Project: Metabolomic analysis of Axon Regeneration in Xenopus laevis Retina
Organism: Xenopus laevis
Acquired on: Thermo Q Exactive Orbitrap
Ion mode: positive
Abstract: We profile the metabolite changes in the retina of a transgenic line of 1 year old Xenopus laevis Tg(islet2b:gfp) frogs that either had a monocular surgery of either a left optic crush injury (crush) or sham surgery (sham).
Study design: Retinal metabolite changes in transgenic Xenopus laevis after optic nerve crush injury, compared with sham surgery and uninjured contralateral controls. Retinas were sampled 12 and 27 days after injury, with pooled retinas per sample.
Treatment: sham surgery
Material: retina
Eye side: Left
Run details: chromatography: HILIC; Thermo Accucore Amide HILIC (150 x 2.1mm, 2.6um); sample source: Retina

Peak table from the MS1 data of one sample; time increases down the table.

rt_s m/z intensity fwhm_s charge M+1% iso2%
153 270.278 1.1e6 4 - - -
153 312.289 1.1e6 5 - - -
153 312.361 1.1e6 5 - - -
153 414.335 1.1e6 4 - - -
153 87.092 1.0e6 5 - - -
153 664.461 1.0e6 4 - - -
153 313.320 1.0e6 5 - - -
153 254.189 1.0e6 4 - - -
153 212.149 1.0e6 4 - - -
153 488.357 1.0e6 4 1 27 -
153 409.182 1.0e6 4 - - -
153 132.003 9.8e5 4 - - -
153 654.396 9.7e5 4 1 36 30
153 270.315 9.6e5 4 - - -
153 123.079 9.5e5 4 - - -
153 271.274 9.5e5 4 - - -
153 118.123 9.5e5 4 - - -
153 321.130 9.4e5 4 - - -
153 393.208 9.4e5 4 - - -
153 277.113 9.4e5 4 - - -
153 520.331 9.4e5 4 1 27 -
153 277.104 9.3e5 4 - - -
153 522.318 9.3e5 4 - - -
153 111.092 8.9e5 4 - - -
153 208.117 8.8e5 4 - - -
153 340.393 8.7e5 4 - - -
153 153.138 8.6e5 4 - - -
153 282.190 8.5e5 4 - - -
153 359.221 8.1e5 4 - - -
153 180.058 8.1e5 4 - - -
153 374.340 7.8e5 4 - - -
153 285.289 7.8e5 4 - - -
153 354.408 7.6e5 4 - - -
153 453.208 7.6e5 4 - - -
153 299.305 7.6e5 4 - - -
153 444.330 7.6e5 5 1 21 -
153 631.299 7.6e5 5 - - -
153 116.107 7.6e5 4 - - -
153 242.283 7.5e5 4 - - -
153 493.312 7.3e5 4 - - -
153 130.159 7.3e5 4 - - -
153 144.982 7.2e5 5 - - -
153 328.232 7.1e5 4 - - -
153 336.236 7.1e5 4 - - -
153 362.247 7.1e5 4 1 25 -
153 196.205 7.1e5 4 - - -
153 206.190 7.1e5 5 - - -
153 195.122 7.1e5 4 - - -
153 366.291 6.8e5 5 - - -
153 119.118 6.6e5 4 - - -
153 288.289 6.6e5 5 - - -
153 537.338 6.6e5 4 - - -
153 232.205 6.6e5 4 - - -
153 198.097 6.6e5 5 - - -
153 342.336 6.4e5 4 - - -
153 91.054 6.4e5 4 - - -
153 564.357 6.4e5 4 - - -
153 437.234 6.4e5 4 1 20 -
153 698.422 6.3e5 4 1 40 36
153 203.175 6.1e5 5 - - -
153 190.086 6.0e5 5 - - -
153 240.180 5.9e5 4 - - -
153 599.388 5.8e5 4 - - -
153 708.487 5.7e5 4 - - -
153 159.027 5.7e5 6 - - -
153 836.519 5.7e5 5 1 41 -
153 371.091 5.5e5 4 - - -
153 111.055 5.4e5 4 - - -
153 97.076 5.4e5 4 - - -
153 543.247 5.3e5 4 - - -
153 258.278 5.2e5 4 - - -
153 581.364 5.0e5 5 - - -
153 331.208 5.0e5 5 - - -
153 478.292 4.9e5 5 1 36 -
153 268.211 4.8e5 4 - - -
153 527.273 4.8e5 4 - - -
153 215.125 4.8e5 6 - - -
153 233.078 4.8e5 16 - - -
153 342.101 4.7e5 7 - - -
153 158.153 4.6e5 4 - - -
153 101.107 4.5e5 7 - - -
153 127.123 4.4e5 4 - - -
153 428.257 4.3e5 4 1 33 -
153 155.144 4.2e5 4 - - -
153 571.299 4.1e5 5 - - -
153 200.237 4.1e5 4 - - -
153 608.383 4.1e5 5 - - -
153 388.392 4.1e5 6 - - -
153 303.119 4.0e5 3 - - -
153 228.232 4.0e5 5 - - -
153 71.082 3.9e5 5 - - -
153 172.169 3.7e5 5 - - -
153 313.197 3.7e5 4 - - -
153 742.448 3.7e5 4 1 49 -
153 460.268 3.5e5 13 - - -
153 272.294 3.5e5 5 - - -
153 193.133 3.4e5 6 - - -
153 330.199 3.4e5 5 - - -
153 405.052 3.4e5 5 - - -
153 729.416 3.3e5 7 - - -
153 146.980 3.3e5 4 - - -
153 481.260 3.3e5 5 - - -
153 372.258 3.2e5 5 - - -
153 495.089 3.2e5 6 - - -
153 752.513 3.1e5 5 1 46 -
153 200.054 3.1e5 4 - - -
153 114.128 2.9e5 5 - - -
153 576.431 2.8e5 7 - - -
153 368.288 2.8e5 10 - - -
153 310.221 2.8e5 5 - - -
153 376.356 2.7e5 5 - - -
153 652.409 2.6e5 5 - - -
153 115.123 2.6e5 5 - - -
153 277.077 2.6e5 5 - - -
153 85.076 2.5e5 7 - - -
153 696.435 2.5e5 3 - - -
153 240.174 2.5e5 5 - - -
153 416.284 2.4e5 5 - - -
153 594.296 2.4e5 3 - - -
153 286.309 2.4e5 7 - - -
153 97.040 2.4e5 5 - - -
153 400.305 2.3e5 6 - - -
153 525.286 2.3e5 5 - - -
153 296.163 2.3e5 5 - - -
153 123.055 2.2e5 8 - - -
153 438.377 2.2e5 7 - - -
153 554.315 2.2e5 4 - - -
153 524.314 2.2e5 3 - - -
153 372.242 2.2e5 5 - - -
153 391.192 2.1e5 4 - - -
153 512.414 2.1e5 4 - - -
153 526.430 2.0e5 5 - - -
153 511.084 2.0e5 4 - - -
153 114.066 2.0e5 8 - - -
153 296.242 1.9e5 5 - - -
153 241.169 1.9e5 5 - - -
153 336.273 1.9e5 4 - - -
153 255.185 1.9e5 7 - - -
153 570.456 1.9e5 4 - - -
153 472.362 1.8e5 3 - - -
153 669.416 1.7e5 3 1 12 -
153 213.232 1.7e5 3 - - -
153 659.350 1.7e5 4 - - -
153 334.215 1.7e5 6 - - -
153 90.092 1.7e5 4 - - -
153 234.221 1.7e5 5 - - -
153 212.200 1.6e5 4 - - -
153 562.415 1.6e5 8 - - -
153 221.201 1.5e5 4 - - -
153 797.542 1.5e5 3 - - -
153 740.461 1.5e5 5 - - -
153 222.169 1.5e5 3 - - -
153 449.347 1.4e5 4 - - -
153 460.310 1.4e5 6 - - -
153 560.413 1.4e5 5 - - -
153 626.393 1.3e5 5 - - -
153 659.581 1.3e5 7 - - -
153 339.263 1.3e5 6 - - -
153 248.236 1.3e5 3 - - -
156 175.001 5.3e5 6 - - -
156 87.706 1.9e5 6 - - -
156 87.702 1.7e5 6 - - -
156 536.363 1.5e5 7 - - -
156 87.700 1.4e5 10 - - -
160 87.701 1.5e5 10 - - -
161 414.335 1.4e6 4 1 20 -
161 226.158 1.3e6 3 1 13 -
161 273.166 1.3e6 5 - - -
161 270.278 1.3e6 3 - - -
161 205.079 1.3e6 6 - - -
161 597.338 1.3e6 12 - - -
161 296.294 1.3e6 6 - - -
161 75.100 1.2e6 4 - - -
161 708.487 1.2e6 3 1 37 -
161 365.156 1.2e6 5 - - -
161 352.181 1.2e6 5 1 36 -
161 664.461 1.2e6 4 1 46 -
161 698.422 1.2e6 4 1 27 -
161 654.396 1.2e6 3 1 26 25
161 288.289 1.2e6 4 1 20 -
161 522.318 1.2e6 6 1 19 -
161 566.344 1.1e6 5 1 40 31
161 321.130 1.1e6 7 - - -
161 139.123 1.1e6 3 - - -
161 270.315 1.1e6 3 - - -
161 123.079 1.1e6 4 - - -
161 118.086 1.1e6 3 - - -
161 299.305 1.1e6 5 - - -
161 409.182 1.1e6 5 - - -
161 366.291 1.1e6 5 1 19 -
161 836.520 1.1e6 5 1 49 -
161 285.289 1.1e6 4 - - -
161 121.016 1.0e6 6 - - -
161 641.364 1.0e6 12 - - -
161 312.361 1.0e6 4 - - -
161 349.182 9.9e5 3 - - -
161 277.113 9.9e5 6 - - -
161 520.331 9.8e5 3 1 25 -
161 553.312 9.8e5 8 - - -
161 338.260 9.8e5 6 1 16 22
